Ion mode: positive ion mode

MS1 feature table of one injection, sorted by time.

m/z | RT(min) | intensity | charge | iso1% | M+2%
317.038 | 5.15 | 3.8e1 | - | - | -
552.262 | 5.15 | 3.7e1 | - | - | -
553.245 | 5.15 | 2.3e1 | - | - | -
169.980 | 5.15 | 1.7e1 | - | - | -
569.194 | 5.15 | 1.4e1 | - | - | -
115.967 | 5.15 | 1.4e1 | - | - | -
787.218 | 5.17 | 2.9e1 | - | - | -
112.014 | 5.18 | 1.4e1 | - | - | -
145.937 | 5.19 | 1.3e1 | - | - | -
128.953 | 5.20 | 5.1e1 | - | - | -
111.020 | 5.21 | 4.3e1 | - | - | -
539.260 | 5.21 | 2.0e1 | - | - | -
607.175 | 5.21 | 1.7e1 | - | - | -
154.990 | 5.21 | 1.6e1 | - | - | -
537.251 | 5.22 | 1.3e1 | - | - | -
159.969 | 5.23 | 1.2e1 | - | - | -
158.005 | 5.23 | 1.1e1 | - | - | -
186.963 | 5.24 | 3.8e1 | - | - | -
112.019 | 5.24 | 1.8e1 | - | - | -
110.017 | 5.25 | 1.9e1 | - | - | -
105.034 | 5.26 | 1.6e1 | - | - | -
186.956 | 5.27 | 3.0e1 | - | - | -
522.244 | 5.29 | 2.7e1 | - | - | -
149.029 | 5.29 | 1.6e1 | - | - | -
636.046 | 5.30 | 1.2e1 | - | - | -
330.073 | 5.31 | 1.4e1 | - | - | -
1530.309 | 5.32 | 4.3e1 | - | - | -
541.120 | 5.32 | 1.2e1 | - | - | -
525.127 | 5.33 | 4.1e1 | - | - | -
496.517 | 5.33 | 2.0e1 | - | - | -
830.170 | 5.34 | 1.5e1 | - | - | -
689.208 | 5.34 | 1.4e1 | - | - | -
159.967 | 5.34 | 1.2e1 | - | - | -
507.112 | 5.34 | 2.0e1 | - | - | -
141.962 | 5.36 | 4.2e1 | - | - | -
469.051 | 5.36 | 1.3e1 | - | - | -
154.996 | 5.41 | 1.7e1 | - | - | -
115.966 | 5.43 | 1.7e1 | - | - | -
158.004 | 5.43 | 1.2e1 | - | - | -
186.960 | 5.45 | 3.8e1 | - | - | -
